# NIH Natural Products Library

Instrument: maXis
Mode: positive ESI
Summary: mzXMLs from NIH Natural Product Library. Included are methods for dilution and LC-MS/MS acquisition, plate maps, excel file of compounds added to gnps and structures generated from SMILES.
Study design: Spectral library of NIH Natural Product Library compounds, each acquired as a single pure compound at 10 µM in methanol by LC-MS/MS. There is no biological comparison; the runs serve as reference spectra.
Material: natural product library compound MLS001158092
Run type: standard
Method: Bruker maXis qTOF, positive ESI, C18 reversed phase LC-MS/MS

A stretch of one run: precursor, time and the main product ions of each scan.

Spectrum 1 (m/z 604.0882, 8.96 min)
175.1093 40
196.8070 32
226.9514 44
237.0992 48
246.9971 38
255.0599 37
264.0182 35
299.0215 52
301.0298 48
315.0597 100
333.0646 48
335.0627 72
521.2277 43
547.2228 34
563.2630 78
564.2739 67
565.2685 69
579.6802 34

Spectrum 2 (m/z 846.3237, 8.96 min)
107.9664 58
109.9441 32
158.9641 54
211.0614 33
217.0852 52
262.1104 58
262.1362 38
279.0868 84
425.8394 38
437.8834 46
561.3413 40
673.4509 44
673.4845 100
785.5787 47
829.5342 36
842.6476 40
843.5164 34
844.5790 57

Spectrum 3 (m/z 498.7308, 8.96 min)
128.1411 17
136.1083 19
153.0712 23
156.1348 20
158.9640 100
159.9731 44
173.0793 17
202.8190 7
226.9557 15
257.1142 23
331.3194 15
354.1160 15
372.1640 19
385.2899 16
448.8545 21
494.9732 3
496.8302 17

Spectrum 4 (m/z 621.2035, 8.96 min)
191.1425 19
253.0614 18
293.1685 19
300.0581 18
315.0584 45
317.0549 100
318.0667 25
333.0670 67
334.0645 20
335.0645 73
340.3459 18
341.3453 19
373.2130 17
377.1837 20
501.6552 17
521.2150 27
522.2232 18
523.2230 38

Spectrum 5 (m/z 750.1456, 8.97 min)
226.9517 15
239.9723 9
387.2128 9
479.3046 8
523.2278 9
637.3417 8
655.3160 8
693.3416 29
694.3450 22
695.3511 17
696.3423 7
709.3788 100
710.3818 49
710.4528 7
711.3741 26
712.3757 37
713.3908 8
748.5804 8

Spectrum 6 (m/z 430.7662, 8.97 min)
116.9838 24
158.9674 69
158.9978 36
173.0767 28
182.8867 19
215.8855 31
226.9428 27
227.0269 23
230.0869 28
272.7101 12
310.2760 25
311.2942 100
311.8099 13
312.0278 18
312.2981 65
428.2618 14
428.3195 26
430.7614 23

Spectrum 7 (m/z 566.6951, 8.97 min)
128.9590 19
158.9657 90
173.0845 22
201.0626 24
207.9932 19
226.9540 99
227.9548 22
238.0983 24
283.2653 19
306.1390 22
334.0638 19
533.3444 20
563.3743 100
563.4304 25
563.6014 21
563.8721 23
564.2914 27
564.3787 43

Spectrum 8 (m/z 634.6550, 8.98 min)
129.9850 17
158.9654 67
199.0947 16
212.0774 16
216.9273 16
224.9326 15
225.8768 18
226.9512 100
276.8671 16
291.1443 18
311.2935 16
313.1926 18
328.0345 16
418.2524 21
520.3297 17
563.3604 17
599.4006 21
631.4365 19

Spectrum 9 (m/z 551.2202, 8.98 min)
145.0459 62
145.9630 58
174.0232 80
198.9993 60
264.1992 66
298.3337 95
338.3627 65
371.1665 66
385.2976 66
391.2823 65
413.0003 78
465.2952 58
481.3154 88
482.3158 63
498.5084 100
505.3171 65
516.1432 78
516.7991 71

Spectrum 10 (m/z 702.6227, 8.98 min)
105.9983 15
107.9663 16
109.9169 22
131.9448 20
158.9646 55
226.9507 100
227.9508 17
290.9609 16
350.1570 21
434.2880 16
494.4064 17
646.4534 23
664.9343 22
669.4680 22
669.9721 25
670.4611 23
682.7197 16
699.4149 16

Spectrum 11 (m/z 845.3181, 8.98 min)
158.9576 42
174.0153 45
187.0661 44
201.1218 50
205.0900 41
217.0832 45
379.9253 47
464.8831 45
504.1947 42
507.1486 42
559.4417 43
603.3409 45
673.4532 69
730.5402 45
733.5201 55
815.4982 46
842.6554 100
843.6042 64

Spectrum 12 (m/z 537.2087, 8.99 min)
105.1065 72
129.9895 100
158.9596 50
172.0042 45
221.9657 48
226.9465 48
241.1445 49
284.3340 42
331.1806 52
369.2148 93
370.6706 45
371.1574 53
387.8164 46
414.2821 45
489.3287 43
503.8133 45
504.2556 74
535.3812 46

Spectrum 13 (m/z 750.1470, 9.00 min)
276.9483 7
281.0279 6
331.1446 6
333.0615 7
387.1984 6
441.2826 6
653.3170 6
655.3036 10
666.8407 6
693.3463 19
694.3425 9
695.3525 19
696.3445 9
709.3763 100
710.3817 42
711.3760 61
712.3838 21
747.4830 6

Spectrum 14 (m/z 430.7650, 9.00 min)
158.0050 16
158.9618 23
184.8860 14
192.8753 16
211.0288 22
226.9434 20
256.3225 22
264.1887 15
297.2573 13
309.2801 26
311.2901 100
312.3044 20
377.1476 23
389.7786 16
399.2978 17
428.2975 20
428.3346 13
429.2578 15

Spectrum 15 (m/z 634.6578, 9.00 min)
157.9000 23
158.9652 54
217.0502 22
217.1001 16
226.9496 100
232.1406 18
241.1043 18
247.8947 17
283.2644 32
419.2390 17
493.1488 20
598.3908 26
599.3986 18
600.3345 18
631.4491 18
631.5804 20
632.4000 24
632.4481 44

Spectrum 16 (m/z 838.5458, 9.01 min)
138.8826 13
147.0079 15
153.0337 14
158.9635 14
172.1165 12
173.0801 13
175.1244 14
226.9502 100
227.9584 27
265.9579 14
265.9871 15
337.9443 16
362.9289 21
409.1533 13
430.9142 25
573.8468 14
669.9898 13
830.0760 12

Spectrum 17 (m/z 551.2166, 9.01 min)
129.9838 66
200.1007 49
215.0872 78
227.1337 54
291.0958 63
298.3461 100
299.3479 64
304.9865 52
313.1704 45
369.2045 79
374.1542 52
431.4336 54
457.0278 73
465.2422 55
481.2658 55
485.2472 49
548.4926 60
549.2997 54

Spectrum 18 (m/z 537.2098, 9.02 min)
129.9847 65
132.9915 71
156.9514 73
162.9418 73
203.0512 75
247.2470 94
270.9608 88
293.1068 79
316.8130 88
353.9021 71
369.1981 100
371.1928 71
447.7878 71
473.6607 83
489.9508 98
499.8108 98
531.9521 69
535.3882 69

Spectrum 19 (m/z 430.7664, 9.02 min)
122.0949 30
123.0490 18
129.9905 20
158.9642 89
188.9957 31
212.1033 28
226.9499 23
248.2746 4
304.0529 26
311.1913 13
311.2892 100
312.2990 41
313.2522 18
316.0836 11
362.1909 19
397.1421 30
428.2408 31
429.2216 34

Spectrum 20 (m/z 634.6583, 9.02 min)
96.9289 10
124.0777 13
149.8818 13
158.9647 47
226.9527 100
252.9597 10
283.2617 13
294.9394 20
311.2967 10
316.8874 11
390.1921 12
475.3428 15
521.3115 11
598.3918 19
599.3687 13
602.4053 10
631.4189 11
632.4459 12

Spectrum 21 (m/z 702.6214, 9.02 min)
107.9641 15
137.0199 13
158.9639 60
163.8959 16
180.9805 15
226.9494 100
294.9599 18
328.9612 13
357.1503 16
364.9422 13
439.1596 17
455.1289 13
461.4047 17
537.3963 14
669.4354 15
670.4860 15
699.3953 15
699.9548 14

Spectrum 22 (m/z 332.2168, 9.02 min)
109.9961 19
129.9870 22
132.0842 18
158.9575 16
174.1280 15
233.0791 11
239.1680 19
240.2647 100
244.1150 22
287.1539 24
288.1733 24
301.1654 10

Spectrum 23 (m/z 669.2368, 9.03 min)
137.0059 14
159.9653 13
206.8836 12
226.9537 25
283.2622 39
287.0359 11
311.2921 100
362.9223 11
411.3149 11
430.9510 15
469.3132 22
562.4155 14
665.9482 12
666.4363 12
667.1249 16
667.4282 17
667.4899 12
667.5392 11

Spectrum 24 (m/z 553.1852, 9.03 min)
145.9580 19
168.0703 18
174.1333 20
252.9946 17
287.1067 19
296.3288 21
298.3444 42
313.1817 30
419.3459 17
469.3520 18
518.8305 18
520.3474 24
531.3693 21
550.6256 100
551.3526 34
551.4075 34
551.4456 19
551.6281 43

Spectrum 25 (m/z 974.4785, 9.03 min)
158.9643 63
179.9458 24
226.9513 100
268.2582 24
298.9142 23
326.1731 23
352.9293 22
362.9245 87
371.1813 22
396.8883 22
401.9558 23
430.9073 21
435.2628 20
474.9567 22
498.9026 28
566.8894 37
570.0878 24
972.9272 20

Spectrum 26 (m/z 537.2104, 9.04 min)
107.9646 51
188.0697 46
197.9708 44
226.9536 84
289.1717 62
332.1794 64
369.2092 100
371.2172 52
384.9785 46
422.9909 49
437.8927 47
453.0822 48
470.3288 71
475.7831 53
479.2972 46
522.8448 50
525.7158 51
535.3688 48

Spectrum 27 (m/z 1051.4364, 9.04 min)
158.9662 3
226.9529 4
242.9264 2
439.1639 2
537.1662 2
537.3943 100
538.3979 41
539.3939 10
540.3903 2

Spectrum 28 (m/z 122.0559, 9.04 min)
95.0651 33
106.0089 21
106.0642 90
107.0708 100
120.0761 19

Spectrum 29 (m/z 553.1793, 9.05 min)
124.9399 51
133.0977 33
226.9466 30
266.9732 27
298.2551 54
298.3514 42
300.3589 30
313.1764 42
369.2029 26
485.3247 56
495.3864 36
510.3553 49
527.9634 34
550.6248 100
551.1124 32
551.3571 38
551.3968 55
551.6308 48

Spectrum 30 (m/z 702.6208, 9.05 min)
158.9642 24
160.7977 12
201.1309 9
226.9529 100
242.8551 9
246.1695 15
327.1672 9
329.2513 13
362.3552 9
362.9227 9
430.9073 11
445.9047 13
585.4174 9
669.4274 10
671.3856 10
698.9590 10
699.5064 9
699.9839 14

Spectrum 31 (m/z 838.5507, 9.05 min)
158.9655 26
173.1138 7
192.8821 7
222.1183 12
226.9514 100
265.9693 7
274.7524 7
294.9409 8
318.8971 7
362.9262 30
363.9261 8
383.1336 7
430.9348 7
466.2329 8
505.2380 8
565.1512 9
626.4271 8
703.3068 8

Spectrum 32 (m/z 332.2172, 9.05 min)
109.0135 23
109.0655 35
129.9887 42
138.0638 25
138.9116 41
211.2007 26
219.0972 39
227.2105 41
240.2647 100
242.2568 23
274.1556 29
287.0640 19
320.1316 24

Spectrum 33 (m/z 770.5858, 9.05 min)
108.1011 12
129.9910 8
158.9640 49
192.9788 10
193.0811 8
194.9941 8
226.9522 100
227.1205 8
227.9554 8
240.9513 10
362.9326 21
371.1623 8
409.1760 10
427.2998 9
429.2893 8
434.9864 8
493.3552 8
694.0793 8

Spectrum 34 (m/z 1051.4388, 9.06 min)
537.3949 100
538.3982 37
539.3956 11

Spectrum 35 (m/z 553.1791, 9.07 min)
132.9919 26
145.9656 25
197.9789 23
245.0400 28
253.0648 26
281.9308 22
296.3192 20
298.3447 33
299.3434 27
362.6768 22
377.9654 22
425.9221 20
434.0316 27
550.6287 100
550.7203 24
551.3514 57
551.4139 21
551.6361 51

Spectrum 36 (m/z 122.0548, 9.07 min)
106.0654 74
107.0753 100
109.0279 12
109.0778 24

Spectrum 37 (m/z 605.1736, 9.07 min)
129.9840 6
197.9705 6
226.9498 9
265.9679 6
303.1173 7
410.2833 6
507.3241 6
515.7327 8
527.2815 8
537.3922 100
538.3984 34
539.3950 17
539.8365 7
565.2560 8
584.6584 6
585.6766 8
602.4390 8
603.4100 7

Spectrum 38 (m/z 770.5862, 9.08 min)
144.0841 8
155.0699 8
158.9634 28
159.9657 9
184.8896 9
226.9502 100
227.9428 9
256.2727 8
294.9325 16
320.8900 9
362.9266 13
369.2521 10
372.1683 10
537.3975 17
565.1294 9
704.5942 11
736.3949 9
770.5816 9

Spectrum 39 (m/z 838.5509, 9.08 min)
158.9643 81
173.0743 16
226.9515 100
227.0662 20
265.9624 20
266.8005 19
294.9359 23
299.9137 15
311.1960 16
321.1718 18
326.0697 16
362.9254 60
388.8576 15
430.9173 52
431.9277 16
432.9086 22
537.3962 32
838.5512 24

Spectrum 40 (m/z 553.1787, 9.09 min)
145.9602 25
158.9672 34
165.1516 27
193.0081 23
226.9513 26
244.1021 29
263.1998 36
298.3383 31
313.1793 38
369.2047 24
410.1888 24
486.2651 31
518.3383 36
531.3591 34
550.6310 100
550.6989 36
551.4030 45
551.6227 77

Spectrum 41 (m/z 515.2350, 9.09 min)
104.9954 34
115.0199 66
133.0341 32
143.0162 100
144.0170 40
145.0117 30
158.9622 54
161.0253 40
161.0998 36
162.0282 38
242.9157 30
263.9850 24
295.8214 30
360.3026 26
378.1031 36
512.8238 32
513.4144 26
515.2424 31

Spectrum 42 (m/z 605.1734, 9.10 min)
148.1056 5
158.9597 5
198.9622 4
226.9483 4
265.9613 4
282.7723 4
392.7195 4
416.0301 4
524.3766 4
525.2292 5
526.3428 4
537.3905 100
538.3930 36
539.3972 17
540.3913 4
559.3507 6
565.0466 4
601.5497 4

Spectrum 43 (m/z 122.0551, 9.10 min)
106.0667 90
107.0720 100
120.0777 16

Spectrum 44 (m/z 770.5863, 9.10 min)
158.9642 38
178.1692 7
226.1335 7
226.9505 100
279.7083 8
297.2128 6
345.1870 7
362.9240 21
427.8653 7
488.8448 8
498.2049 7
544.1572 6
565.1365 12
635.1210 7
653.0569 7
662.4694 7
734.3031 7
768.5410 7

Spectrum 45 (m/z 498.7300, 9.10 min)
157.9776 32
158.9640 100
175.9552 43
184.8915 43
226.9504 49
256.1920 33
261.1792 34
301.3030 24
365.7861 17
384.0942 15
413.3147 32
429.3686 24
434.7515 4
457.1259 29
485.2650 38

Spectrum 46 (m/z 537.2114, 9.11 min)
201.8841 18
226.9483 20
285.9910 20
315.2168 19
321.1169 19
328.9390 19
346.9420 21
369.2060 100
370.2135 21
382.1854 18
387.1388 18
397.0859 21
445.0662 18
464.2642 23
468.6788 18
479.6868 19
492.8044 20
531.0151 19

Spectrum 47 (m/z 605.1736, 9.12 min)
158.9622 4
169.8161 3
174.9981 3
221.9717 3
279.0064 4
297.9476 4
333.2594 3
377.3450 4
524.3038 4
537.2193 3
537.3215 5
537.3907 100
537.5490 3
538.3939 52
539.3928 15
539.6909 3
603.2986 4
603.4453 6

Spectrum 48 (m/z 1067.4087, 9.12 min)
158.9546 5
158.9646 5
216.9213 8
218.9195 4
226.9481 6
266.9749 5
313.1819 12
321.8306 5
331.1156 5
474.9299 5
537.3961 14
538.3953 14
539.4089 4
551.4085 17
553.3686 100
554.3708 47
555.3659 17
555.9803 5

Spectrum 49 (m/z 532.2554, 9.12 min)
105.0005 31
115.0236 52
117.0244 35
139.0798 24
140.1404 24
143.0149 100
144.0176 59
161.0291 24
210.9133 37
258.1325 24
331.1373 28
380.7199 23
401.0778 23
429.2869 26
430.2689 23
483.3860 28
487.3271 26
530.4787 25

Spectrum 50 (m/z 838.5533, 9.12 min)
158.9631 18
175.1351 7
196.0533 8
217.1090 7
226.9508 100
227.9538 19
228.9589 7
252.8802 9
258.9966 9
294.9394 10
329.1050 7
362.9247 41
365.1013 7
406.9464 7
430.9158 15
537.3935 8
634.8502 8
770.9485 7

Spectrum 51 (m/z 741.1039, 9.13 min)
107.0869 17
129.9857 17
149.8620 23
158.9652 100
200.1065 16
226.9478 65
227.9567 18
242.9344 16
265.9710 15
294.9423 21
334.2811 16
362.9079 14
537.3925 22
585.3852 16
643.7674 16
736.7105 15
738.5092 18
739.5006 27

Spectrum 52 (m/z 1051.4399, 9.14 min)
537.3959 100
538.3984 44
539.3965 10
540.3953 2

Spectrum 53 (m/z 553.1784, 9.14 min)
127.0373 37
129.9861 30
144.9908 25
158.9577 42
199.0920 33
263.1909 25
283.2648 43
298.3556 28
299.3518 44
312.2917 24
313.1795 30
479.2481 25
505.1786 26
519.3316 31
550.6218 100
551.0659 27
551.4351 34
551.6306 52

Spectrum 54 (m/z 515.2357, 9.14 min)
104.9993 9
115.0227 32
117.0204 10
128.0104 6
134.9937 8
141.8731 9
143.0163 100
144.0137 15
144.0386 10
158.9627 13
161.0261 10
163.0259 9
177.0054 6
198.9769 7
212.1152 6
447.2789 8
512.8389 6
513.4115 10

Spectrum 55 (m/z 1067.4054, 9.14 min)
216.9210 4
222.9877 3
252.8904 3
313.1817 10
339.1504 4
341.9344 3
403.6740 4
430.4849 3
509.5226 4
537.3927 16
538.3922 10
551.4072 11
552.4083 5
553.3682 100
554.3724 34
555.3648 23
556.3620 4
557.3702 4

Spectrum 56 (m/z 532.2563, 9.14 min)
105.0021 14
115.0224 26
125.8913 12
133.0284 15
136.0688 14
139.0755 16
143.0175 100
144.0220 25
145.0074 14
145.0268 13
161.0270 13
320.9539 11
329.1999 12
330.2118 12
382.7470 15
482.3947 14
529.3120 11
529.4084 12

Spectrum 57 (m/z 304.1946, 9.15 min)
211.8979 17
212.2358 100
213.2443 11
287.1307 19

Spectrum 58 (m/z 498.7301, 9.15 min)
96.0532 37
158.9656 83
178.1113 32
226.9491 100
227.1844 4
277.1421 18
285.7967 27
312.7772 11
358.2026 25
427.3070 11
484.2499 28

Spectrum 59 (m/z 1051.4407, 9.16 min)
537.3974 100
538.4003 46
539.3984 14
540.3987 2

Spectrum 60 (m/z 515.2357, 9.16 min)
95.0922 4
96.0495 5
105.0037 19
107.0011 5
110.0633 5
115.0238 33
119.1119 6
133.0320 18
134.9478 6
143.0164 100
144.0187 6
161.0266 6
226.9483 5
240.0932 4
264.9218 4
269.2478 4
273.1777 4
493.2666 6
